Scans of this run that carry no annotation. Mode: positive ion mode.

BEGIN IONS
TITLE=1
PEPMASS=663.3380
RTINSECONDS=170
334.1032 6
335.1503 7
354.1782 10
370.9594 6
450.2037 10
475.0219 7
495.1411 31
496.2171 15
503.9905 6
518.0221 9
527.8672 8
551.2950 100
552.2151 23
553.2694 9
573.5531 5
588.1057 5
590.9612 6
600.4783 9
600.8984 5
607.2373 62
607.4073 20
608.2332 18
608.4690 14
617.9911 8
625.8369 8
627.0519 6
633.8970 8
637.3973 6
END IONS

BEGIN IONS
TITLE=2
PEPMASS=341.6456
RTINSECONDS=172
103.0458 43
109.0841 18
126.1471 24
135.0835 25
137.1275 48
149.1305 100
159.1462 18
173.1454 16
187.0531 31
204.9917 55
243.1157 40
247.1774 33
254.1154 34
266.9338 62
281.9902 28
282.2159 25
283.1785 19
294.2408 32
305.0845 36
307.1157 27
310.0221 34
313.2744 29
315.0525 18
322.0845 35
323.3075 30
325.1129 32
325.3137 18
339.9278 26
END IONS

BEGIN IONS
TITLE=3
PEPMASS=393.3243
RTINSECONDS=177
199.0844 19
211.0640 41
227.2203 39
229.1074 14
237.1813 30
251.2480 38
253.1158 17
263.1481 25
267.2048 71
268.1571 100
269.1879 72
279.2090 15
279.9603 13
307.3344 24
321.1159 13
325.2094 21
327.7721 13
328.9279 20
334.0973 25
361.2072 71
363.3031 18
372.1546 17
373.6788 20
374.2131 25
376.3148 92
377.1322 19
377.3610 28
379.2624 25
END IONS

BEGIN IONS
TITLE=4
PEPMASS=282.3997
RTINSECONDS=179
107.1076 7
109.1303 24
111.0376 22
135.0538 15
149.1499 23
151.0409 8
152.9592 10
163.0603 9
185.1157 7
187.9902 14
191.1967 9
193.1156 10
197.2408 7
199.0220 8
209.1500 10
210.0396 7
214.9283 7
224.1776 8
239.0840 6
245.2084 11
247.3000 40
248.1634 42
249.0531 10
255.1347 15
263.1713 51
263.9907 11
265.2249 100
266.2095 15
END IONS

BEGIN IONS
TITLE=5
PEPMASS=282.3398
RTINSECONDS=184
107.1156 12
109.0840 16
118.9905 19
128.9902 8
135.0556 20
137.1680 36
139.1155 6
140.0220 34
141.9592 38
147.0844 16
151.0226 7
155.1115 17
156.0526 7
156.9773 8
157.1520 8
161.0840 12
164.1764 13
167.1633 15
177.0502 11
179.9926 10
191.2035 19
198.0481 14
247.0238 40
247.2385 82
248.2393 40
254.9906 19
263.1647 27
265.1706 100
END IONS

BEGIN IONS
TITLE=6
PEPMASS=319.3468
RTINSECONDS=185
125.1174 6
168.9593 12
175.0844 5
180.9903 9
187.0220 8
217.9904 9
218.9820 7
220.2403 5
220.9595 6
227.1153 5
231.0262 28
238.7411 13
238.9997 8
247.0220 6
249.2156 19
256.1158 6
257.1515 13
260.9905 13
265.0518 11
266.9955 27
283.0794 100
284.1039 40
287.9739 16
290.1424 17
297.3031 8
301.0930 92
302.0426 22
303.0219 5
END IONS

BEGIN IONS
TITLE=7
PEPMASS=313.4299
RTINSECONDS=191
109.1341 7
133.0493 18
138.1103 4
144.9969 10
151.1457 9
176.9279 52
177.9589 18
181.8968 10
187.0531 24
188.0216 38
201.1151 17
207.0707 22
215.9887 7
218.9927 55
242.1423 34
250.0219 18
257.2244 49
269.0843 11
277.0793 6
284.2723 55
293.9280 10
295.0528 20
295.2867 8
295.8951 10
296.3119 100
304.8657 19
308.7386 5
END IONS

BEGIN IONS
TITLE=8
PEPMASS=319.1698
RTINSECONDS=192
164.9904 9
204.0836 4
204.9552 6
215.0216 4
231.0072 26
231.9896 7
246.1159 4
248.9957 11
254.9401 6
255.1826 9
256.1780 6
257.0850 8
265.2023 8
266.8040 6
267.0431 19
267.8299 11
268.0617 8
283.1077 84
284.0508 10
290.8027 3
296.7527 4
297.0881 3
299.1772 21
299.9601 6
300.2086 9
301.1003 100
301.8030 5
303.0181 9
END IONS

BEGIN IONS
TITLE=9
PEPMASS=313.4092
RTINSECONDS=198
128.1107 3
151.1160 6
172.0829 7
181.0838 6
207.1468 10
214.1465 8
215.1295 26
218.0213 4
221.0848 6
224.0843 25
225.0845 12
228.1468 10
229.2409 7
238.3030 3
250.8976 8
257.3026 9
258.1454 6
276.3033 28
277.0908 6
277.2430 4
290.8033 24
295.9921 5
296.3002 100
297.1158 8
END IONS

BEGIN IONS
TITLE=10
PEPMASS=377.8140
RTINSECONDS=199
157.0297 16
159.1193 37
168.9593 19
171.1134 30
186.9594 16
199.0537 11
201.1468 17
209.2092 17
210.0160 17
223.0218 21
224.2406 12
249.0509 46
251.0947 100
252.1299 50
253.1958 13
255.1495 26
269.1465 14
270.9904 17
279.1130 11
293.2500 35
295.1782 12
298.1156 17
331.0538 10
336.1005 21
341.0734 14
341.6786 10
359.1647 15
361.0229 20
END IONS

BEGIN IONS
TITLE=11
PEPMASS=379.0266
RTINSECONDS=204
106.0216 28
149.0387 31
157.0527 34
159.0224 31
161.1469 49
171.0596 73
185.1366 66
191.2094 30
194.9594 28
199.1562 67
209.1655 55
210.2091 49
228.2095 32
237.0843 29
239.0262 29
251.1703 48
253.1548 100
283.2105 48
285.1157 79
295.1200 49
307.1469 54
309.1966 45
322.2717 37
333.9600 42
342.9653 40
351.1164 32
360.7516 43
362.0542 41
END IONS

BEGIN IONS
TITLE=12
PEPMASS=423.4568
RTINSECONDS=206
220.0845 15
223.1781 18
238.9057 42
251.1782 15
253.9593 27
262.8656 27
296.8654 18
300.9276 18
310.0734 43
312.1469 42
314.9593 25
328.0532 23
332.1742 27
336.0623 30
338.0738 42
347.1173 25
350.0842 17
383.7404 38
384.0759 26
387.9594 23
389.0842 15
399.8997 28
401.8655 16
404.2405 27
405.0467 100
406.2341 28
407.1826 25
420.9615 20
END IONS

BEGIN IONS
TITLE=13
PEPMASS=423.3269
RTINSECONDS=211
201.1468 61
202.1165 39
219.0530 59
259.0217 42
265.7572 47
277.1468 63
308.1469 32
308.7425 59
310.1971 24
336.1484 54
347.8654 29
354.0838 23
365.1467 25
376.2742 35
380.0843 29
385.7908 50
390.7408 77
391.0346 25
391.9279 34
397.9594 37
401.2180 88
402.3970 47
403.9925 29
405.0656 63
405.2820 24
405.8354 100
406.1615 26
407.2167 33
END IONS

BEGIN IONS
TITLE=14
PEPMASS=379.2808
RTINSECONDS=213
144.1362 20
144.9859 25
159.1860 75
160.0333 38
171.0035 98
182.0840 19
185.0417 19
191.1154 27
197.1025 31
199.1153 19
201.1099 32
209.0397 20
239.0615 24
251.2334 57
252.1888 45
253.1346 62
254.1490 39
259.0844 33
267.1786 30
268.1156 18
270.3341 19
295.0953 18
309.1671 22
311.3032 25
317.1155 19
334.1669 100
363.1127 55
377.7424 28
END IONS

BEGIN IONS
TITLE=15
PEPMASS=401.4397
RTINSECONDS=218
133.0384 100
144.9980 50
163.0053 20
163.1842 15
164.0733 15
177.0087 31
189.0531 37
195.0472 28
195.2016 17
196.1357 29
199.9905 14
207.0058 27
214.8988 17
215.9876 28
239.0838 14
240.2094 14
251.1036 70
295.1823 29
299.2408 13
313.0639 61
339.0616 14
357.1475 48
378.6784 18
381.2094 15
381.9288 13
383.2067 17
384.0533 23
393.1788 31
END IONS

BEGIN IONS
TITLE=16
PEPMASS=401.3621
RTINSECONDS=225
133.0726 100
145.0905 46
147.0131 12
164.0529 11
176.8010 20
177.1101 34
188.8641 41
189.0698 32
195.0081 53
207.0931 34
215.1237 17
233.0499 17
239.1862 19
251.0987 52
269.1156 12
274.9336 12
279.1478 16
283.0211 12
295.1068 15
296.2097 16
300.0532 10
313.0981 29
357.1892 17
358.2630 14
376.1780 12
383.0712 25
383.4372 14
385.0882 24
END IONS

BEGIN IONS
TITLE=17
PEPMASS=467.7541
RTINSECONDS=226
216.9904 18
259.0020 20
283.0468 28
321.0533 15
331.9905 20
334.0490 89
335.0178 20
345.0845 15
352.8967 17
360.2720 19
366.0532 22
366.9905 38
369.6905 24
371.7751 17
379.0475 18
384.9909 20
397.0395 16
412.3047 17
423.1663 100
424.1342 30
427.2571 22
430.8808 15
447.8904 41
448.6786 20
449.2172 48
449.8345 19
450.3109 20
451.1591 36
END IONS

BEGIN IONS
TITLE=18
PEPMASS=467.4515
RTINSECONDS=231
229.8695 10
248.1777 10
250.9280 10
304.8974 11
332.1310 25
334.0433 33
335.1472 23
337.2010 11
340.0852 11
352.4011 18
353.0531 10
362.8967 16
367.9290 12
371.1151 11
379.0538 18
379.2617 16
392.1155 26
402.0533 19
405.2068 38
407.1782 13
423.2489 100
424.0302 16
424.4317 11
428.0533 17
432.1569 11
447.7787 12
449.1330 44
451.1936 20
END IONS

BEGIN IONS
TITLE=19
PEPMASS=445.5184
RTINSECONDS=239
133.1121 100
145.0524 35
171.0136 13
177.0622 68
189.0673 38
195.1002 26
207.2091 20
208.0818 13
215.1112 39
221.0537 17
232.9185 10
239.1191 44
251.1121 72
295.1401 59
296.2068 12
297.0554 16
313.0755 10
339.3428 11
357.1274 67
383.2263 11
401.2047 94
402.2002 12
403.9336 13
409.1254 18
418.9995 11
423.8677 12
426.4540 14
427.0826 29
END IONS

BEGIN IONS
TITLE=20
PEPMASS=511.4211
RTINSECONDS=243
231.0529 8
249.0221 11
283.8741 36
301.1455 18
332.1159 9
333.2406 14
379.0364 9
405.1478 22
406.1779 23
409.0840 7
423.1933 36
447.9935 6
449.0844 18
451.8350 23
455.1498 7
460.1780 11
465.4626 11
467.0887 100
467.2798 94
468.1789 26
469.1469 14
470.1165 16
472.8029 7
479.1160 9
491.1158 7
493.1833 45
494.2091 8
505.3968 20
END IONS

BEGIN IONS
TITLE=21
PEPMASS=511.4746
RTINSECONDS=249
193.2093 9
215.0274 9
232.0219 10
259.2428 11
303.0532 10
308.0530 9
327.3078 9
335.1161 17
349.3979 8
379.0915 25
423.2047 15
449.1434 18
450.2098 20
451.9906 29
453.8657 9
465.1165 8
467.2410 100
468.1426 9
469.2095 7
475.0216 11
477.8655 8
478.0877 17
481.0216 8
488.4594 12
491.9154 9
492.2727 14
493.2296 13
494.2073 9
END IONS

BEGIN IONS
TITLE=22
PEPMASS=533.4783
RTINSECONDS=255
177.1246 97
189.0193 34
195.0750 16
215.0651 52
221.1045 29
231.9596 20
239.1126 34
251.0372 24
252.2409 18
269.1157 12
283.1807 20
295.0955 40
313.1296 22
327.2097 30
339.2059 64
357.1839 22
359.6782 14
383.1665 57
401.3588 18
427.1742 19
445.2503 81
446.2867 22
489.1722 100
489.3255 33
490.2271 16
515.1462 27
515.4127 25
516.2540 20
END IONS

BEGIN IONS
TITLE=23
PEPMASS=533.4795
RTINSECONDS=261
171.0804 35
175.0299 23
177.0535 68
189.0157 84
195.0944 65
215.0693 63
221.0381 33
233.0757 32
239.0961 39
283.1165 85
295.0338 19
295.2320 22
327.0607 23
339.1483 100
340.3029 18
357.0420 26
383.1852 27
384.0309 26
401.1617 20
404.1240 19
427.1585 30
445.1902 84
471.0907 19
487.0755 19
489.1818 72
490.1629 34
497.9589 19
515.0184 37
END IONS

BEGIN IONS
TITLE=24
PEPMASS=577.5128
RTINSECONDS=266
174.8852 12
177.0710 40
189.0446 17
215.0668 30
216.1033 13
221.0580 33
239.0452 11
239.2747 14
251.2234 12
259.0932 28
265.1052 12
283.1023 39
283.3486 13
295.0992 10
339.1147 25
357.0260 12
383.1983 29
427.2275 15
445.3024 15
455.9643 13
471.2242 17
478.2406 11
489.1270 39
514.9642 11
515.3862 10
533.1884 100
533.4648 10
534.1400 10
END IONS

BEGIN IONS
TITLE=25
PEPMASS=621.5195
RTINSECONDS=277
176.9276 31
189.0524 31
215.1117 52
221.0587 50
239.1310 44
295.1895 27
327.1277 29
328.0222 17
339.0937 41
383.1690 75
390.2238 18
394.1823 20
415.0882 16
427.1857 36
445.1803 28
489.2323 55
506.3708 18
513.9907 18
515.1179 25
528.0847 21
533.2465 73
534.1864 20
556.8629 24
559.1169 16
577.1931 100
578.2754 32
588.0232 15
603.2600 49
END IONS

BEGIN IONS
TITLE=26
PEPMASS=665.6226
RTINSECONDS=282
189.0913 22
215.0851 70
221.0226 22
239.1929 74
250.8858 23
265.1008 30
283.0245 23
295.1448 30
327.1693 44
339.1629 19
353.1212 30
383.1944 29
415.2598 53
427.2147 36
489.1975 29
496.1686 20
497.2346 22
515.1868 35
533.2526 30
551.2285 19
552.3082 38
576.9899 30
608.2937 92
608.8750 22
620.8656 22
621.2242 100
622.2311 46
646.3004 30
END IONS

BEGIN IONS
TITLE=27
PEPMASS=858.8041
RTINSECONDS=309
283.2430 9
308.8349 9
369.9283 7
466.1780 11
578.0845 8
611.3343 10
666.1481 9
707.3361 11
724.0533 8
730.8968 11
732.8404 10
735.3087 12
754.1473 12
794.7953 14
796.2776 12
798.4542 20
800.9285 7
811.1201 13
812.9130 14
815.8466 14
821.1443 9
829.3093 12
833.2404 9
839.5862 10
839.8837 8
841.3128 100
841.5101 53
842.3373 59
END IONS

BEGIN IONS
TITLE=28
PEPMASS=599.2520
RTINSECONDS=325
279.1598 53
329.0217 37
343.3664 35
398.4304 31
423.1190 32
450.9593 31
474.9595 41
500.0894 56
511.1566 29
514.0850 35
527.8344 57
528.5533 53
534.0710 76
537.0687 43
539.8970 43
552.8624 46
555.3659 100
559.0219 29
564.1086 60
568.9629 38
576.9627 52
579.8062 46
579.9941 41
580.2003 44
580.8813 92
581.0688 43
581.2411 31
583.4417 32
END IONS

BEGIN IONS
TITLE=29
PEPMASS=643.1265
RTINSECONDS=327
311.8968 4
322.1977 9
411.1973 30
412.1572 7
486.0483 5
487.0905 8
488.1430 8
490.0859 4
493.3968 5
504.1169 4
505.3987 4
508.1192 4
526.1506 5
537.0206 6
545.9596 4
550.0729 4
555.2565 6
579.6469 7
599.2236 4
607.1794 5
623.1058 13
623.3723 5
624.1313 100
624.9261 18
625.1998 49
625.9592 8
626.1377 5
632.0940 11
END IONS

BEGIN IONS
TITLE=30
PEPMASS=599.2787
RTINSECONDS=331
335.1785 33
355.2874 48
397.1468 39
430.4643 58
437.9594 34
469.7418 47
486.2721 31
487.1156 32
493.3024 40
496.4593 60
499.2094 29
499.8656 43
514.0587 38
552.1163 35
554.9487 38
555.2325 80
560.3054 40
561.7092 31
563.4812 100
569.8342 43
570.9587 72
575.3655 32
577.4908 32
580.1378 43
581.2490 55
582.1285 38
583.2798 83
584.1487 30
END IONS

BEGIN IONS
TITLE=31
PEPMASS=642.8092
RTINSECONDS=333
312.0866 3
322.0907 8
410.8482 3
411.1784 49
412.0848 3
412.2929 3
487.9740 4
488.1917 6
489.1671 3
504.2097 13
512.3356 3
517.8967 3
536.3994 3
537.3143 5
537.8745 3
556.2836 4
580.9900 6
596.7083 4
599.1784 9
600.3919 4
607.9484 3
623.1271 100
624.1544 40
624.8505 4
625.2548 37
626.1940 4
633.1468 4
640.8972 4
END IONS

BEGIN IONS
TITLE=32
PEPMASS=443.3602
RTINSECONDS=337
178.9906 2
203.0500 4
204.9942 6
214.1155 2
261.2557 2
297.1448 2
308.9918 15
339.0787 3
382.1592 2
394.0221 2
406.2244 2
424.1049 3
425.2312 100
426.2005 28
427.2510 4
END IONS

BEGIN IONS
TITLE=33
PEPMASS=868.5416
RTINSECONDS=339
396.2927 3
413.3573 2
414.3337 2
722.3955 12
723.4500 4
724.3995 3
850.4970 100
851.4714 57
852.3932 6
866.4020 5
END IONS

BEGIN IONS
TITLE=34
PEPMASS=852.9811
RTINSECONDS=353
380.3093 2
398.3180 24
399.3272 5
560.3727 4
706.4174 100
707.4025 46
708.3878 12
END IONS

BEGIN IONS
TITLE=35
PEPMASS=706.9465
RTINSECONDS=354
380.3175 4
398.3227 33
399.3157 9
560.3759 100
561.3343 34
562.3379 8
END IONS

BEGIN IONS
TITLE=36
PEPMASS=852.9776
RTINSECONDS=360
380.3455 3
398.3472 31
399.3291 5
560.4111 3
561.4016 3
706.4120 100
707.4090 47
708.3710 9
END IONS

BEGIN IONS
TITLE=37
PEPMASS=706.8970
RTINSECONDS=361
380.2923 7
398.3115 33
399.3017 10
400.3101 2
560.3717 100
561.3230 34
562.4325 7
END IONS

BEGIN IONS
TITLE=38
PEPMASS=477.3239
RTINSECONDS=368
276.3344 3
279.2092 3
284.1779 3
315.2910 6
330.2047 21
331.1619 46
332.1305 11
334.1688 4
342.1269 3
349.2064 78
350.1568 13
351.1214 15
380.2093 3
398.9594 3
401.3374 3
432.2261 100
433.1945 19
434.0485 3
436.8967 2
440.9026 4
443.0595 2
443.9283 4
449.2704 8
451.8046 4
459.1058 6
460.1825 96
461.2225 22
465.4628 2
END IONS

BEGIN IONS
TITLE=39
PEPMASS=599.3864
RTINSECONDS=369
260.9592 67
353.1822 35
377.0096 68
385.1782 38
441.1691 75
455.2786 100
464.1075 37
469.0228 37
473.5234 55
481.9038 32
510.9898 41
523.3210 34
537.3185 48
537.9980 46
541.2379 39
551.8177 36
555.8031 48
556.0615 40
556.8602 50
563.0826 55
566.0741 51
566.9637 45
567.9353 92
580.0830 99
581.1094 68
582.5145 32
583.7080 34
592.4296 37
END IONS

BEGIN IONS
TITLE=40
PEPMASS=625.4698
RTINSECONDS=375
290.2409 2
364.0864 6
460.0992 5
461.1933 3
462.1410 14
463.0828 3
478.2097 2
488.1300 100
489.1167 26
490.0706 9
533.9012 2
548.9976 4
561.8952 2
565.1132 2
566.0243 4
580.8970 3
581.9418 3
595.0686 8
596.9973 8
605.9435 2
607.1151 3
607.3367 2
608.2907 4
608.9319 2
END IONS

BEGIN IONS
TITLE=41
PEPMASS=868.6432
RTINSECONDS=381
398.3105 8
704.5079 4
720.4214 15
721.3485 10
721.5530 7
722.3539 20
723.4758 8
775.9905 4
780.3840 6
781.3467 5
794.8345 4
809.3259 4
820.0229 4
820.8497 4
821.2980 6
822.4460 6
823.5427 6
829.6480 4
834.0704 4
836.4435 57
837.4163 37
838.6074 6
848.1163 4
848.9869 5
850.4554 100
851.4558 43
852.4984 13
866.4933 51
END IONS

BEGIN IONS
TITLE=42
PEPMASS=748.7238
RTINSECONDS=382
328.0846 20
386.0221 19
386.3088 23
399.3310 25
427.3007 36
469.8057 24
560.3466 77
561.3730 23
588.2448 100
602.3811 43
603.3608 22
618.3344 21
620.4263 21
684.4779 45
686.8884 31
688.3329 54
690.4207 28
692.9282 22
693.3997 31
700.8425 28
703.9081 60
711.5533 36
723.1492 26
728.7159 20
729.0594 21
730.2298 39
731.0737 20
746.4806 20
END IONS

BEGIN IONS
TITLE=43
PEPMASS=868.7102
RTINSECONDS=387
398.3437 50
413.2714 13
565.1783 12
592.3034 16
603.6496 13
663.3140 14
680.4079 13
689.3156 12
706.2933 15
721.7186 14
722.2161 17
722.3898 17
761.8350 14
772.1369 12
796.5248 13
803.9607 21
806.2936 14
822.9400 13
828.4367 13
831.0535 12
832.1960 15
836.4343 31
848.5796 21
849.4129 18
850.4458 34
851.4321 36
851.5710 22
866.5481 100
END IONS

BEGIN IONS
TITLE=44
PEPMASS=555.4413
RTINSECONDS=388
497.0287 5
513.1058 3
524.0303 3
524.9966 100
525.9978 58
528.9926 14
539.0050 41
541.9716 95
END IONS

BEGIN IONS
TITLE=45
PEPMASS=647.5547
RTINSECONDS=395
269.1157 3
432.3229 3
435.1337 3
462.1194 4
472.3157 3
500.2474 8
501.3413 3
506.1914 4
516.2769 3
557.2755 24
558.3064 13
559.3257 4
575.3317 6
583.3925 5
585.2402 20
586.2211 7
601.3065 12
602.2638 3
603.2758 100
604.2552 30
605.2642 7
611.1985 9
612.2007 4
619.2629 16
620.3077 5
629.2702 76
630.3225 30
631.1926 5
END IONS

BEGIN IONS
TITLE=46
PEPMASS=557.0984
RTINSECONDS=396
496.9818 6
497.9302 3
499.0150 3
511.1185 3
513.0221 4
524.9924 99
525.9955 81
527.0370 18
527.9897 17
528.9579 11
530.0653 4
538.9964 48
540.0062 18
541.0436 5
541.9631 100
542.9618 23
543.9520 10
555.2198 26
END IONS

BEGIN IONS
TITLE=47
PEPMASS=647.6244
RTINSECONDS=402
462.3270 3
472.3331 4
500.2861 7
501.3448 4
506.3047 6
527.3667 2
534.2651 3
557.3369 28
558.3406 10
559.3428 3
575.3585 9
576.3300 4
583.2874 5
585.3110 16
586.2656 5
601.3464 21
602.3336 6
603.2570 100
604.2498 30
605.2823 9
611.3253 13
612.2982 4
619.3361 17
620.2920 6
629.2865 82
630.3068 25
631.2877 8
643.2582 2
END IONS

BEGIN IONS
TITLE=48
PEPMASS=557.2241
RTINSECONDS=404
178.0703 10
226.9812 10
237.9362 8
254.9876 18
290.0439 20
296.0953 42
297.1331 7
305.0355 39
306.0392 14
308.0469 89
310.1050 60
324.0675 8
326.0652 65
327.0471 8
369.0481 6
382.0603 6
394.1071 56
462.2033 25
463.0887 6
490.0496 29
524.9763 100
526.0240 66
526.9942 16
538.9764 28
539.9624 17
541.9697 94
542.9401 23
555.2625 65
END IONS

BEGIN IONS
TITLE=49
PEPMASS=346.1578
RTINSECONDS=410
254.2755 8
266.2957 3
272.2686 12
275.2715 5
284.2858 9
292.2814 19
293.2976 6
298.2187 3
308.2392 6
309.3087 3
310.3253 100
311.3023 21
326.2501 18
327.3219 5
328.2817 61
329.2650 11
END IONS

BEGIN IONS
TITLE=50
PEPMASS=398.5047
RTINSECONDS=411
119.1504 12
126.1182 43
129.0698 12
131.1228 15
133.1607 16
142.0477 25
143.0171 20
145.0783 22
147.0898 33
150.1749 14
155.0685 17
157.0767 67
159.1212 54
171.1149 16
183.0871 34
185.0838 27
197.0623 31
211.1399 24
253.1589 100
254.2676 17
327.2479 90
328.2505 17
368.2533 15
380.2487 19
381.3185 13
382.2809 66
383.2887 59
396.2593 18
END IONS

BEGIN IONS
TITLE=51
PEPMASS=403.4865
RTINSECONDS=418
159.0965 5
217.0588 5
223.1019 12
225.1590 5
235.1690 6
239.1355 8
241.1347 12
249.1742 5
253.1592 12
255.1300 5
259.1467 10
271.1718 6
275.1977 7
309.1649 6
327.2141 11
331.2161 9
337.2676 9
339.2598 6
345.2135 7
349.2818 19
350.2214 8
355.2096 24
357.2819 8
367.2358 81
368.2252 15
373.1780 7
385.2459 100
386.2632 24
END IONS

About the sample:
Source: Fungi
Instrument: amaZon X
Preparation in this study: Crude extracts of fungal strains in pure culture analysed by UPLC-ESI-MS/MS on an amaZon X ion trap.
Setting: root endosphere isolate
Material: crude extract of pure fungal culture
Method: UPLC-ESI-MS/MS, amaZon X
Data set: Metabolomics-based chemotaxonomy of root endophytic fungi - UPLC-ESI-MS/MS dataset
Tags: Endophytes, Fungi
Repository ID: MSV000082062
